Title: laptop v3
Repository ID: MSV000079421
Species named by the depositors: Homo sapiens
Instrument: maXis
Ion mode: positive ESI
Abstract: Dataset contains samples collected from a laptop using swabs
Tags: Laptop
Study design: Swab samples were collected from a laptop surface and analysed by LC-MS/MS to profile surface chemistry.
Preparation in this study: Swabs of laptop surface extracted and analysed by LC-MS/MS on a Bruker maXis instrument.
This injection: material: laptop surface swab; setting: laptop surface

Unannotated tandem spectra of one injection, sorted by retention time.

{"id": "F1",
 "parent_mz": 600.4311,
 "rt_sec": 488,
 "peaks": {"173.1533": 999, "185.1361": 381, "193.1398": 444, "214.1552": 483, "257.1575": 360, "312.2205": 326, "317.1770": 584, "318.1724": 334, "345.2036": 444, "346.2008": 364, "365.1331": 313, "427.3054": 563, "487.3237": 330, "503.3566": 305, "535.4075": 351, "597.4260": 356, "597.4694": 309, "598.2629": 559}}

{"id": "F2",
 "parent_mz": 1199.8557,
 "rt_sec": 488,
 "peaks": {"226.9506": 33, "267.1281": 27, "279.0959": 19, "318.1882": 22, "334.1613": 21, "362.9313": 19, "469.9213": 35, "531.3918": 20, "583.8759": 19, "589.4047": 22, "603.4067": 20, "643.4484": 22, "695.3923": 21, "771.3618": 23, "815.8931": 23, "889.6297": 19, "1195.7694": 23, "1199.8583": 999}}

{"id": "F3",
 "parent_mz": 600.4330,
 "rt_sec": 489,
 "peaks": {"117.0908": 251, "173.1514": 413, "185.1296": 175, "214.1538": 181, "226.9519": 161, "231.1960": 180, "289.2338": 193, "311.2163": 158, "317.1731": 405, "318.1796": 187, "333.1630": 170, "345.2021": 999, "346.2048": 283, "371.2374": 229, "429.2831": 185, "535.3940": 229, "561.3860": 168, "600.4270": 155}}

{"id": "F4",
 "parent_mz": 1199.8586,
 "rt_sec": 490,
 "peaks": {"166.0954": 34, "226.9524": 40, "277.1989": 30, "285.0874": 28, "309.1234": 29, "330.2361": 32, "362.9200": 32, "443.3071": 32, "446.1503": 29, "534.3433": 32, "561.3976": 28, "589.4131": 36, "634.3758": 29, "646.4278": 30, "820.8648": 30, "1025.6888": 29, "1097.7627": 29, "1199.8589": 999}}

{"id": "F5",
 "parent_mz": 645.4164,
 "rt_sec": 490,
 "peaks": {"333.1984": 48, "347.2137": 72, "361.2015": 44, "389.2304": 44, "391.2417": 42, "427.3418": 43, "443.3107": 62, "477.3599": 79, "491.3784": 55, "575.4392": 51, "610.9069": 46, "611.4225": 999, "611.9227": 604, "612.4242": 236, "612.9288": 58, "642.4710": 81, "642.5396": 46, "643.4623": 314}}

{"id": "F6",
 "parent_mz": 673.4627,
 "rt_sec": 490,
 "peaks": {"261.1402": 118, "317.1738": 216, "318.1701": 89, "347.2086": 73, "361.2309": 96, "375.2541": 73, "391.2109": 69, "399.2131": 171, "399.2416": 79, "415.2134": 96, "417.2265": 336, "418.2281": 170, "419.2384": 146, "517.3882": 78, "523.3653": 71, "671.4532": 258, "671.4833": 219, "673.4629": 999}}

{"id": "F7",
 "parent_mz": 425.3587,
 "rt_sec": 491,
 "peaks": {"103.0550": 596, "119.0870": 684, "157.1126": 877, "162.1293": 526, "173.1212": 684, "180.2068": 701, "211.1507": 596, "254.1912": 666, "275.1404": 701, "282.1308": 999, "325.1251": 491, "355.1838": 789, "359.2917": 841, "365.2832": 911, "409.3428": 719, "411.2036": 877, "423.2056": 543, "423.2342": 596}}

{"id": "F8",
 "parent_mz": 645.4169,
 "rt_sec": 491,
 "peaks": {"211.0900": 96, "347.2208": 86, "361.1958": 133, "375.2161": 65, "388.2504": 70, "389.2296": 62, "401.2363": 58, "466.4845": 64, "491.3630": 77, "574.4126": 64, "611.4253": 883, "611.9276": 999, "612.4273": 222, "612.9347": 130, "642.5295": 89, "642.6625": 57, "643.4545": 362, "643.5257": 63}}

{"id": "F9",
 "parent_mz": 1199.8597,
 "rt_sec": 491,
 "peaks": {"109.1063": 31, "226.9505": 72, "249.1876": 39, "256.7848": 33, "265.9694": 32, "293.1653": 33, "362.1053": 37, "547.3619": 33, "589.3923": 31, "605.8851": 36, "651.3268": 33, "748.1562": 31, "783.3047": 31, "809.8585": 31, "883.6740": 32, "1197.7959": 46, "1197.8485": 37, "1199.8572": 999}}

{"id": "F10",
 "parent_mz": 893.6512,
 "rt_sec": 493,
 "peaks": {"82.0074": 140, "149.0941": 140, "223.0983": 131, "243.0452": 165, "401.2862": 162, "445.3095": 152, "462.1513": 135, "489.3299": 237, "547.3933": 273, "597.4042": 184, "858.8743": 133, "889.5993": 131, "889.6455": 269, "890.5717": 157, "890.6237": 244, "891.5518": 145, "891.6251": 469, "893.6530": 999}}

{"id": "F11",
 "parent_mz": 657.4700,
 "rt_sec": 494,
 "peaks": {"173.8941": 61, "211.0938": 132, "233.0809": 62, "235.0963": 64, "261.1124": 65, "262.1512": 70, "317.1650": 76, "375.1869": 68, "375.2207": 60, "399.2125": 121, "401.2272": 314, "402.2340": 148, "405.2254": 71, "469.3635": 132, "521.3970": 62, "655.4470": 77, "655.5537": 62, "657.4679": 999}}

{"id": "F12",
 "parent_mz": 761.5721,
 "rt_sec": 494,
 "peaks": {"149.0993": 368, "292.1587": 373, "319.1864": 289, "320.6660": 294, "451.2734": 310, "477.2429": 331, "481.2711": 331, "491.2617": 410, "502.2908": 331, "503.2968": 699, "503.4195": 457, "504.2913": 452, "505.3023": 321, "507.3131": 294, "688.0928": 289, "723.9882": 289, "758.5291": 988, "759.5338": 999}}

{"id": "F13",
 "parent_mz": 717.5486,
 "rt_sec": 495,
 "peaks": {"158.9613": 109, "265.1455": 84, "319.1920": 78, "361.1941": 84, "401.2241": 88, "415.2196": 104, "433.2145": 178, "461.2520": 95, "461.2911": 80, "561.4086": 191, "562.4074": 78, "575.4297": 78, "633.4438": 85, "651.4854": 78, "714.5266": 92, "715.4850": 191, "715.4987": 264, "717.5485": 999}}

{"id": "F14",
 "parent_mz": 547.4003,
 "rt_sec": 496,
 "peaks": {"69.9164": 53, "129.9827": 48, "207.1366": 58, "261.1340": 49, "263.1583": 167, "270.2483": 49, "272.0197": 49, "272.2066": 51, "274.0338": 47, "278.1506": 89, "289.1316": 66, "289.1764": 47, "292.1522": 49, "451.4809": 49, "483.0704": 51, "485.3502": 53, "545.3881": 205, "547.3983": 999}}

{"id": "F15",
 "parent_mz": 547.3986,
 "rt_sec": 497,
 "peaks": {"157.1154": 74, "161.1363": 82, "201.1197": 65, "261.1474": 95, "263.1338": 64, "291.1928": 83, "298.3466": 83, "325.1405": 61, "329.2843": 61, "351.2460": 73, "406.2361": 61, "436.2368": 60, "439.2448": 66, "445.3380": 64, "545.3726": 175, "545.4371": 125, "545.8751": 61, "547.3984": 999}}

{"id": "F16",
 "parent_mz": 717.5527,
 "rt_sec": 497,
 "peaks": {"120.9172": 252, "289.0915": 306, "316.6875": 261, "335.1486": 274, "404.2426": 310, "419.2395": 346, "433.2243": 315, "463.2763": 418, "477.3575": 338, "517.3810": 256, "561.4108": 297, "562.4174": 274, "604.4278": 279, "636.0728": 266, "694.1533": 310, "715.2096": 274, "715.4966": 990, "715.5305": 999}}

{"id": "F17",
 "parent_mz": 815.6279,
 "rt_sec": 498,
 "peaks": {"158.9699": 67, "281.1043": 114, "307.2018": 69, "407.3636": 70, "473.3603": 82, "485.2916": 99, "517.2937": 70, "521.3353": 79, "531.3252": 91, "559.3651": 72, "561.4264": 73, "661.4789": 100, "769.9755": 68, "779.0542": 118, "800.1161": 67, "801.5262": 88, "813.5734": 88, "815.6201": 999}}

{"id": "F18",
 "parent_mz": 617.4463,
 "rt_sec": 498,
 "peaks": {"135.0833": 72, "137.1248": 77, "229.2029": 72, "261.1394": 100, "301.1742": 81, "331.1573": 211, "333.1698": 147, "334.1746": 88, "335.1814": 157, "335.2181": 100, "345.2115": 79, "411.3568": 93, "443.3223": 72, "516.6252": 76, "614.4669": 76, "615.4248": 212, "615.4750": 119, "617.4395": 999}}

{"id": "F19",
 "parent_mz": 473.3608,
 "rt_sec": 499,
 "peaks": {"169.1001": 109, "191.1031": 99, "203.0670": 73, "217.7906": 97, "238.9341": 109, "243.3032": 107, "253.1306": 73, "293.8199": 104, "299.1338": 92, "337.1021": 95, "387.3307": 71, "403.2470": 76, "417.3360": 99, "445.2742": 90, "470.3494": 92, "470.4016": 78, "471.3376": 80, "473.3596": 999}}

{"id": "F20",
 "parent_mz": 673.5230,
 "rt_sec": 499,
 "peaks": {"295.1473": 74, "317.1696": 104, "319.1855": 84, "387.1821": 72, "401.2452": 88, "415.2165": 98, "417.2249": 340, "418.2274": 160, "435.2938": 73, "499.3767": 89, "537.3954": 119, "640.4487": 767, "640.9470": 633, "641.4476": 276, "641.9435": 99, "671.4565": 143, "671.4995": 144, "673.5173": 999}}

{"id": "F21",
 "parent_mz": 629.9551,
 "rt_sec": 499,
 "peaks": {"173.1560": 251, "177.0868": 261, "185.1334": 346, "214.1597": 316, "255.1627": 245, "311.2151": 211, "321.1983": 230, "345.2013": 999, "347.2226": 254, "371.2683": 205, "429.2811": 267, "485.3373": 254, "485.3763": 276, "543.3856": 337, "561.4194": 254, "573.4236": 218, "627.4436": 506, "627.4759": 604}}

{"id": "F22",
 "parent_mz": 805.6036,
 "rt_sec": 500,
 "peaks": {"226.9546": 171, "265.9666": 291, "396.2061": 141, "489.3429": 239, "519.2829": 152, "546.3398": 134, "640.4391": 138, "667.0731": 141, "681.0693": 138, "688.9332": 145, "801.5536": 141, "801.6025": 185, "802.5502": 230, "802.5665": 232, "803.0917": 131, "803.4077": 136, "803.5703": 626, "805.5996": 999}}

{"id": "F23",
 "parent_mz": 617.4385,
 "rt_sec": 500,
 "peaks": {"125.0606": 26, "151.1508": 25, "243.1351": 42, "303.1816": 25, "315.1590": 55, "317.1648": 34, "331.1537": 62, "333.1673": 237, "334.1738": 126, "361.2061": 42, "392.9710": 25, "407.3263": 25, "527.4083": 32, "551.4412": 29, "579.3465": 27, "614.9456": 24, "615.4238": 162, "617.4395": 999}}

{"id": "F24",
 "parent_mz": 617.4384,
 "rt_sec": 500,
 "peaks": {"119.0834": 30, "150.9975": 25, "154.0936": 22, "244.1316": 23, "261.1481": 27, "315.1541": 30, "331.1531": 40, "332.1600": 37, "333.1678": 260, "334.1755": 75, "337.2489": 21, "361.2007": 27, "364.2198": 23, "411.3595": 29, "528.3821": 24, "573.4390": 25, "615.4271": 100, "617.4380": 999}}

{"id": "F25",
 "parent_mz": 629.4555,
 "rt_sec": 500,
 "peaks": {"115.1156": 519, "173.1535": 999, "185.1331": 488, "214.1554": 538, "215.1521": 369, "221.8617": 277, "231.1942": 311, "232.2056": 288, "233.1723": 311, "345.1993": 469, "349.2003": 261, "371.2353": 357, "375.2183": 288, "377.2296": 377, "445.3140": 369, "503.3621": 257, "561.4061": 307, "627.4523": 945}}

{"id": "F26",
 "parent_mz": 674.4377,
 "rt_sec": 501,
 "peaks": {"197.9770": 43, "223.0896": 41, "235.1207": 41, "391.2380": 40, "415.2080": 41, "415.3130": 48, "417.2250": 80, "418.2312": 62, "419.2408": 39, "431.3493": 37, "469.9231": 39, "537.3914": 63, "640.4440": 999, "640.9453": 561, "641.4473": 318, "641.9512": 136, "671.4572": 110, "672.4770": 99}}

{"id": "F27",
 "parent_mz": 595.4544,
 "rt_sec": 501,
 "peaks": {"123.1221": 99, "159.1177": 101, "173.1237": 114, "184.9843": 110, "193.0874": 110, "255.1540": 101, "275.1866": 107, "279.1858": 103, "292.1591": 101, "309.1867": 114, "313.2025": 105, "314.2057": 170, "315.1604": 175, "362.9306": 99, "457.2870": 125, "531.3510": 128, "593.4297": 199, "595.4523": 999}}

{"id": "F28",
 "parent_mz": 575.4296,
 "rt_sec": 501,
 "peaks": {"222.9441": 132, "291.1260": 160, "291.1583": 214, "293.1473": 160, "293.1711": 158, "302.1674": 141, "317.1711": 180, "319.1892": 743, "319.2337": 189, "320.1929": 169, "321.1790": 149, "326.3129": 141, "351.0248": 138, "505.3951": 180, "548.2507": 135, "551.0666": 172, "573.4118": 779, "575.4244": 999}}

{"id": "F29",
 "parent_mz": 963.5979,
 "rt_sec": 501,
 "peaks": {"226.9512": 500, "256.7720": 248, "337.2731": 303, "419.2304": 290, "442.3452": 260, "476.4186": 286, "531.4102": 303, "537.3862": 260, "579.2918": 256, "645.4918": 295, "683.3582": 346, "718.4678": 269, "765.4973": 329, "959.6443": 410, "959.6913": 384, "960.6724": 299, "961.6815": 542, "963.6029": 999}}

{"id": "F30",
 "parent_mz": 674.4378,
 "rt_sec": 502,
 "peaks": {"158.9595": 39, "390.2278": 35, "417.2252": 106, "418.2247": 48, "639.3135": 37, "640.4445": 999, "640.9454": 691, "641.4465": 358, "641.9437": 79, "642.4441": 59, "642.9427": 39, "671.4460": 109, "671.4956": 43, "671.5547": 47, "671.9929": 36, "672.4720": 72, "672.5085": 84, "672.9106": 39}}

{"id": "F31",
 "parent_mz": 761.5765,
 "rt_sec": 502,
 "peaks": {"226.9526": 111, "313.2330": 94, "351.1827": 114, "357.2630": 100, "445.3116": 291, "447.2750": 98, "489.3339": 106, "490.3373": 122, "502.2908": 90, "503.2938": 273, "504.3043": 109, "505.2990": 88, "728.7184": 81, "757.5226": 142, "758.5259": 195, "759.0381": 121, "759.5568": 439, "761.5728": 999}}

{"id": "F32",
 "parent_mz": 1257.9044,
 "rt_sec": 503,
 "peaks": {"146.8780": 125, "219.1095": 87, "265.9572": 146, "290.1018": 83, "430.9168": 131, "507.2938": 89, "561.4193": 87, "605.8891": 165, "641.4893": 100, "647.4291": 85, "663.4552": 98, "663.8085": 91, "787.8626": 91, "888.4020": 89, "935.4533": 85, "1035.3405": 115, "1140.5287": 91, "1257.8993": 999}}

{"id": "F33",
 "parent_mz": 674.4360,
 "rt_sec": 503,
 "peaks": {"226.9513": 89, "365.1385": 46, "373.9509": 40, "391.2414": 44, "399.2230": 38, "415.2160": 40, "417.2281": 264, "418.2331": 92, "640.4423": 999, "640.5334": 41, "640.9458": 636, "641.1396": 39, "641.4473": 391, "641.5095": 39, "641.9433": 83, "671.4935": 110, "671.9568": 43, "672.4966": 156}}

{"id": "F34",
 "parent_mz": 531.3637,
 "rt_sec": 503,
 "peaks": {"97.0621": 88, "175.1359": 82, "179.0660": 104, "217.0775": 114, "248.1278": 95, "270.2393": 153, "345.1517": 108, "361.8024": 88, "378.2997": 84, "400.6586": 84, "419.2465": 86, "452.3716": 97, "465.2303": 97, "469.3483": 101, "516.4359": 84, "529.3713": 183, "529.4160": 153, "531.3674": 999}}

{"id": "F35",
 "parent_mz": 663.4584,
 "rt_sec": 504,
 "peaks": {"112.0503": 122, "141.1041": 124, "233.0795": 410, "233.1181": 200, "361.1998": 145, "369.2500": 160, "377.2291": 126, "378.2318": 148, "405.2303": 131, "505.3822": 176, "575.3497": 129, "605.4540": 143, "643.8925": 124, "659.4396": 174, "659.4868": 134, "660.4800": 200, "661.4681": 999, "663.4597": 682}}

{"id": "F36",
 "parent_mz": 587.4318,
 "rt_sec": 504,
 "peaks": {"164.8778": 129, "243.1290": 105, "302.1811": 110, "305.1677": 397, "307.1898": 327, "317.1728": 999, "317.2171": 115, "318.1779": 290, "318.2096": 112, "331.1863": 195, "333.2062": 480, "334.2122": 156, "335.2090": 112, "361.2730": 110, "444.2499": 110, "451.3571": 117, "574.3676": 115, "585.4501": 234}}

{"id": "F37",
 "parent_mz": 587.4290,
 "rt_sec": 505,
 "peaks": {"121.0614": 164, "175.1209": 131, "175.9192": 145, "181.9518": 145, "219.1014": 128, "251.1698": 131, "263.1817": 131, "307.1869": 519, "308.1929": 136, "317.1736": 881, "319.1832": 251, "333.1633": 136, "347.2283": 145, "417.3808": 131, "446.3534": 128, "546.4142": 131, "585.4711": 999, "587.4216": 508}}

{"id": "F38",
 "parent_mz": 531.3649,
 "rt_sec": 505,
 "peaks": {"107.0845": 119, "158.9611": 127, "223.1644": 130, "227.9576": 165, "233.0841": 145, "249.1538": 182, "261.7545": 110, "275.1591": 122, "277.1917": 142, "296.6867": 119, "375.2899": 104, "391.7067": 116, "440.6581": 125, "448.2796": 110, "484.4481": 127, "528.1666": 113, "529.4058": 159, "531.3627": 999}}

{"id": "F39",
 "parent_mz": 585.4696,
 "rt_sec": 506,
 "peaks": {"105.0671": 36, "157.0976": 36, "167.1045": 59, "226.9498": 33, "261.1384": 46, "301.1376": 55, "301.1716": 46, "303.1543": 33, "315.1634": 37, "317.1703": 128, "330.2766": 36, "332.1983": 40, "337.1202": 33, "577.2604": 39, "582.4105": 34, "582.4990": 33, "583.4464": 94, "585.4716": 999}}

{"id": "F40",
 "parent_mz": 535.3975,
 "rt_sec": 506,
 "peaks": {"129.9944": 69, "161.0325": 67, "168.0982": 70, "174.9393": 76, "207.1250": 66, "271.2596": 90, "279.1596": 81, "280.1739": 70, "318.7957": 69, "378.4010": 79, "414.4282": 67, "465.3856": 67, "497.6715": 64, "499.2787": 73, "512.4094": 75, "532.3658": 87, "533.1501": 72, "535.3960": 999}}

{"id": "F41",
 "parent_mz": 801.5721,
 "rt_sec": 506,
 "peaks": {"158.9686": 182, "226.9479": 129, "261.1458": 105, "517.2828": 167, "518.3033": 104, "519.3406": 133, "521.2972": 88, "527.3987": 105, "529.0715": 88, "543.3564": 97, "546.3275": 98, "547.3732": 120, "601.3959": 108, "661.9620": 95, "798.0723": 95, "799.5512": 315, "799.5922": 146, "801.5711": 999}}

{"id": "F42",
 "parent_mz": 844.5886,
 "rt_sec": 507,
 "peaks": {"92.9055": 75, "117.0862": 85, "158.9666": 133, "214.1638": 87, "226.9515": 82, "319.1829": 94, "362.9125": 78, "812.5698": 79, "815.1340": 88, "827.2140": 84, "827.5368": 87, "841.5784": 265, "842.4776": 92, "842.5232": 105, "842.5820": 237, "842.6667": 108, "843.0844": 247, "844.5909": 999}}

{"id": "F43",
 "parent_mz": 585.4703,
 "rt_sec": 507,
 "peaks": {"117.0969": 48, "153.0931": 43, "161.1384": 44, "168.1110": 43, "219.1424": 43, "226.9515": 44, "282.3013": 52, "287.1599": 45, "301.1762": 53, "303.1790": 42, "315.1540": 68, "317.1719": 259, "318.1950": 54, "329.2019": 45, "550.3624": 44, "583.3884": 55, "583.4387": 75, "585.4717": 999}}

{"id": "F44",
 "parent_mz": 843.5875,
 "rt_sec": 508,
 "peaks": {"265.9634": 59, "306.2151": 47, "378.0412": 48, "418.2205": 45, "470.0169": 51, "519.2966": 47, "561.4128": 61, "730.6269": 46, "764.2001": 49, "777.5907": 57, "803.1814": 50, "810.1111": 49, "826.7908": 51, "839.5545": 54, "840.3227": 55, "840.5648": 115, "841.5804": 193, "843.5911": 999}}

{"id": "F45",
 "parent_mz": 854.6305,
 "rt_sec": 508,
 "peaks": {"158.9662": 187, "163.0676": 202, "226.9557": 457, "233.1142": 148, "251.1475": 131, "317.2198": 124, "319.1863": 141, "440.2110": 131, "455.1213": 128, "502.2821": 209, "602.3518": 131, "603.3380": 128, "617.5811": 124, "822.0975": 131, "852.5457": 161, "852.6038": 185, "852.7503": 133, "854.6283": 999}}

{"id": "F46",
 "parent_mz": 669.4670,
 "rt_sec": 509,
 "peaks": {"129.9865": 40, "226.9510": 75, "254.1122": 39, "265.9698": 48, "311.2989": 69, "317.1682": 49, "362.9287": 42, "391.2486": 46, "415.2585": 44, "417.2293": 92, "541.3914": 37, "605.4688": 71, "640.4537": 68, "647.7901": 61, "665.4740": 52, "666.4744": 62, "667.4816": 94, "669.4669": 999}}

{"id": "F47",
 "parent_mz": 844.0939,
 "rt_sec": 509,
 "peaks": {"226.9513": 174, "265.9643": 174, "307.1485": 112, "479.3605": 71, "545.4192": 70, "585.3467": 75, "737.4641": 71, "776.5305": 70, "840.5171": 87, "841.5752": 312, "841.6287": 130, "841.6416": 74, "841.6915": 73, "842.0280": 92, "842.2064": 87, "842.2477": 85, "842.5773": 305, "844.0934": 999}}

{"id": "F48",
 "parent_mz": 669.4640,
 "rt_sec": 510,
 "peaks": {"129.9935": 12, "226.9527": 24, "265.9658": 24, "361.2318": 24, "387.2148": 12, "391.2375": 14, "411.3499": 12, "415.2016": 25, "417.2282": 18, "596.3865": 16, "640.4431": 12, "647.7808": 15, "665.4613": 14, "666.4725": 13, "666.7723": 19, "667.4491": 25, "667.4977": 30, "669.4661": 999}}

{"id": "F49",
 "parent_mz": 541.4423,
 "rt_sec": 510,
 "peaks": {"164.0692": 31, "191.0560": 30, "198.2244": 40, "210.1142": 40, "217.1154": 31, "235.1339": 32, "261.1469": 39, "283.0796": 50, "285.3525": 32, "334.9757": 34, "476.1964": 35, "478.2033": 41, "510.4875": 29, "511.9127": 33, "538.2249": 29, "538.4055": 35, "539.4340": 55, "541.4430": 999}}

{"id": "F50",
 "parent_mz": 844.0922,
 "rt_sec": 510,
 "peaks": {"226.9495": 70, "349.1973": 56, "362.9226": 93, "365.1229": 60, "587.3248": 61, "601.3502": 58, "617.4363": 57, "778.5685": 65, "821.8810": 60, "832.3787": 56, "840.5601": 57, "840.6175": 57, "841.0539": 77, "841.5844": 281, "841.6782": 56, "842.2410": 64, "842.5778": 260, "844.0938": 999}}

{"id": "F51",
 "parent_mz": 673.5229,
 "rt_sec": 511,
 "peaks": {"226.9502": 65, "265.9641": 61, "361.2269": 89, "389.2165": 74, "393.2383": 50, "401.2868": 63, "415.2160": 56, "417.2314": 110, "446.3222": 52, "605.4386": 50, "640.9443": 54, "669.4650": 181, "669.9639": 999, "670.4706": 900, "670.9698": 304, "671.4691": 158, "671.9760": 50, "673.5179": 354}}

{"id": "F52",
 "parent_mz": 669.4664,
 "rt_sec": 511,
 "peaks": {"226.9508": 10, "362.9178": 6, "401.9456": 6, "596.8936": 6, "601.4402": 8, "666.4781": 8, "667.4758": 10, "667.9514": 5, "669.4662": 999}}

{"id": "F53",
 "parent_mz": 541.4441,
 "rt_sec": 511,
 "peaks": {"125.0537": 52, "147.0978": 59, "208.1247": 75, "225.1438": 54, "227.1113": 67, "259.1322": 63, "262.9554": 54, "291.8967": 63, "335.1838": 50, "358.1242": 50, "393.0058": 54, "471.3410": 50, "471.3842": 52, "472.3302": 70, "477.1612": 57, "514.0665": 65, "539.4307": 69, "541.4437": 999}}

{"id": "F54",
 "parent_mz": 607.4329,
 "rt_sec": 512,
 "peaks": {"126.8368": 78, "129.9883": 81, "197.0719": 126, "203.0695": 99, "259.1482": 76, "265.9570": 127, "388.8932": 90, "399.3001": 120, "400.3087": 90, "433.3473": 99, "434.2067": 90, "449.2982": 81, "556.3214": 84, "603.9166": 126, "604.4270": 130, "605.4327": 683, "605.5032": 90, "607.4365": 999}}

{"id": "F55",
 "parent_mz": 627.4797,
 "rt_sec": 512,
 "peaks": {"89.9978": 116, "111.0800": 112, "119.9544": 138, "217.1363": 112, "219.0598": 712, "317.1749": 110, "319.1931": 149, "333.2280": 116, "345.2030": 298, "347.0646": 112, "347.2224": 256, "373.2080": 114, "387.3301": 116, "411.3621": 151, "561.4178": 206, "593.3952": 114, "620.9158": 114, "627.4767": 999}}

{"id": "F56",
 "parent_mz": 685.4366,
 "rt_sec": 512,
 "peaks": {"180.1161": 51, "211.1074": 53, "265.9611": 62, "345.2061": 64, "362.9155": 51, "401.2286": 137, "402.2242": 66, "403.2399": 50, "417.2214": 52, "429.2603": 128, "431.2726": 75, "510.5469": 50, "614.4862": 54, "619.4285": 51, "682.2051": 57, "683.4228": 59, "683.5172": 61, "685.4365": 999}}

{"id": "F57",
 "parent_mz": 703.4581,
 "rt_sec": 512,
 "peaks": {"158.9636": 135, "226.9526": 272, "365.1359": 181, "417.2241": 160, "418.2289": 77, "430.9169": 103, "445.2579": 95, "502.3754": 73, "663.4599": 66, "668.9603": 69, "669.4649": 999, "669.9669": 771, "670.4688": 284, "670.9705": 152, "678.6778": 59, "699.4813": 72, "700.4921": 138, "701.4933": 592}}

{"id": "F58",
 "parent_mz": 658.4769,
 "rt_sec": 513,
 "peaks": {"173.1543": 287, "185.1357": 144, "231.1925": 88, "289.2444": 89, "312.2382": 86, "317.1685": 201, "369.2508": 94, "377.2304": 103, "387.2733": 94, "401.2322": 999, "402.2329": 233, "403.2374": 198, "551.3359": 111, "654.9412": 142, "655.4708": 176, "656.4642": 161, "656.4774": 100, "658.4745": 494}}

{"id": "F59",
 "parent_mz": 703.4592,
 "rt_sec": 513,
 "peaks": {"158.9659": 54, "226.9534": 224, "261.1477": 46, "317.1672": 62, "365.1370": 68, "366.1398": 44, "417.2247": 83, "418.2286": 55, "430.9136": 78, "637.4371": 52, "661.4873": 43, "663.4416": 63, "669.4663": 999, "669.9707": 612, "670.4718": 406, "670.9645": 103, "701.0156": 43, "701.5004": 561}}

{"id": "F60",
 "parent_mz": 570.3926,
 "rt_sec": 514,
 "peaks": {"129.9850": 88, "226.9530": 246, "227.9608": 89, "255.2106": 103, "257.1871": 86, "315.1599": 293, "315.1921": 91, "417.3304": 218, "459.3513": 123, "494.3507": 86, "554.4764": 103, "556.4025": 89, "556.9139": 104, "566.0882": 117, "567.3371": 88, "568.3520": 121, "568.4752": 91, "570.3930": 999}}

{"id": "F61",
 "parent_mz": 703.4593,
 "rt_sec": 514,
 "peaks": {"158.9634": 36, "226.9503": 124, "261.1508": 34, "265.9706": 58, "294.9346": 35, "362.9267": 53, "365.1324": 94, "417.2274": 73, "430.9103": 36, "445.2591": 46, "607.3836": 60, "663.4435": 67, "669.4671": 999, "669.9668": 814, "670.4688": 291, "670.9675": 64, "671.4715": 77, "701.4959": 220}}

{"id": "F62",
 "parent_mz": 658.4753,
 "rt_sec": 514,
 "peaks": {"115.1105": 209, "129.9866": 79, "173.1534": 234, "185.1330": 95, "214.1534": 119, "226.9569": 123, "231.1936": 115, "312.2362": 86, "371.2417": 78, "401.2300": 999, "402.2368": 161, "495.2673": 88, "551.3278": 86, "654.4599": 76, "654.9448": 150, "655.4479": 246, "656.4569": 121, "658.4717": 591}}

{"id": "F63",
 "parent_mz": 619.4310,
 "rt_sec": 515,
 "peaks": {"91.0592": 104, "107.9792": 79, "205.1377": 88, "209.0802": 245, "210.9976": 98, "211.0871": 77, "305.1284": 79, "333.1784": 98, "334.3506": 88, "353.3012": 83, "361.2370": 139, "553.2488": 79, "582.8904": 81, "603.9203": 160, "616.4407": 104, "616.9087": 93, "617.4429": 378, "619.4337": 999}}

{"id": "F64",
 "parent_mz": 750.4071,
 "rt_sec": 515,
 "peaks": {"331.1435": 121, "471.1511": 116, "505.1910": 116, "669.4644": 92, "669.9655": 181, "685.4375": 172, "686.4485": 82, "693.3467": 183, "695.3489": 175, "709.3809": 999, "710.3810": 437, "711.3790": 507, "711.4854": 98, "712.3854": 272, "713.3852": 170, "747.5332": 119, "748.5159": 256, "748.5872": 83}}

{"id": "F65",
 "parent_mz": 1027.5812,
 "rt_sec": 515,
 "peaks": {"226.9504": 87, "239.9614": 39, "365.1363": 999, "366.1385": 265, "367.1423": 88, "685.4358": 152, "686.4459": 96, "687.4766": 33}}

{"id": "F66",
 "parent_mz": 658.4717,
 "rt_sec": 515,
 "peaks": {"157.1218": 76, "173.1519": 235, "185.1312": 147, "311.2179": 74, "371.2375": 141, "387.2751": 75, "401.2285": 999, "402.2317": 396, "411.3570": 98, "429.2841": 101, "495.2681": 86, "654.9443": 211, "655.4363": 87, "655.4901": 93, "655.9731": 77, "656.4781": 125, "656.9421": 104, "658.4717": 379}}

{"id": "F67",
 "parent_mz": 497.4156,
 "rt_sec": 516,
 "peaks": {"129.9865": 54, "134.9990": 92, "135.1169": 70, "152.1418": 65, "153.0679": 59, "158.9608": 81, "226.9442": 83, "243.1407": 65, "244.7900": 68, "251.1220": 64, "255.0439": 59, "270.2448": 65, "298.2663": 70, "396.0300": 52, "450.4608": 57, "464.9461": 81, "495.4089": 62, "497.4144": 999}}

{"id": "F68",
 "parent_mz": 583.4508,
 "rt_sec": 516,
 "peaks": {"94.0644": 102, "133.1019": 109, "203.0660": 94, "217.1209": 92, "226.9476": 89, "243.1346": 96, "243.9445": 115, "260.3171": 100, "299.1133": 98, "301.1787": 107, "303.1864": 100, "312.1298": 109, "335.1682": 89, "407.1317": 102, "469.2696": 119, "581.4315": 117, "581.9062": 115, "583.4529": 999}}

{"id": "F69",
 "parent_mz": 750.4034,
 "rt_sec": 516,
 "peaks": {"332.1510": 127, "388.2177": 109, "487.1775": 123, "669.4564": 114, "669.9747": 167, "670.4666": 121, "685.4317": 304, "693.3409": 285, "694.3464": 168, "695.3409": 113, "709.3801": 999, "710.3771": 529, "711.3779": 849, "712.3743": 439, "713.3955": 118, "747.4752": 107, "747.5342": 143, "748.5155": 300}}

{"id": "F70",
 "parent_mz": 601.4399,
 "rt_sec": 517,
 "peaks": {"128.1384": 45, "158.9591": 45, "167.1112": 58, "226.9520": 69, "235.1362": 45, "239.1195": 47, "251.1398": 48, "305.1703": 45, "317.1703": 999, "318.1703": 235, "319.1867": 76, "320.1987": 65, "343.2172": 47, "345.2048": 67, "432.3420": 47, "557.4167": 45, "575.4169": 45, "601.4454": 168}}

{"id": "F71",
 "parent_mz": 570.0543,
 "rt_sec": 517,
 "peaks": {"88.1096": 65, "158.9628": 127, "179.0599": 51, "226.0895": 74, "226.9490": 282, "238.1524": 61, "276.1758": 73, "362.9193": 72, "411.3226": 59, "499.3600": 135, "504.4119": 52, "505.3816": 66, "505.4128": 101, "512.4107": 53, "566.8838": 57, "567.8965": 64, "568.3972": 83, "570.0538": 999}}

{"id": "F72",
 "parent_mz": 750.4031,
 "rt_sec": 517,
 "peaks": {"331.1335": 69, "387.2074": 91, "473.1484": 89, "505.2071": 67, "669.4552": 67, "677.3039": 67, "685.4344": 222, "686.4421": 72, "686.4527": 111, "693.3458": 243, "694.3431": 146, "695.3519": 136, "709.3755": 999, "710.3784": 491, "711.3719": 586, "712.3753": 438, "746.5383": 68, "748.5177": 124}}

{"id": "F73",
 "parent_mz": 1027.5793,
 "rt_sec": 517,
 "peaks": {"158.9653": 41, "226.9508": 44, "243.0968": 48, "365.1340": 999, "366.1360": 181, "367.1395": 55, "685.4346": 118, "686.4359": 46}}

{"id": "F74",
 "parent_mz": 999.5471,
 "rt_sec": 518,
 "peaks": {"99.0564": 43, "226.9508": 85, "333.9544": 43, "335.1776": 57, "335.2234": 77, "337.1035": 999, "337.2024": 79, "338.1078": 177, "338.1980": 48, "339.1071": 91, "662.4902": 48, "685.4294": 160, "686.4243": 82, "686.4951": 54, "731.9995": 48, "995.6868": 71, "997.6649": 75, "997.7597": 46}}
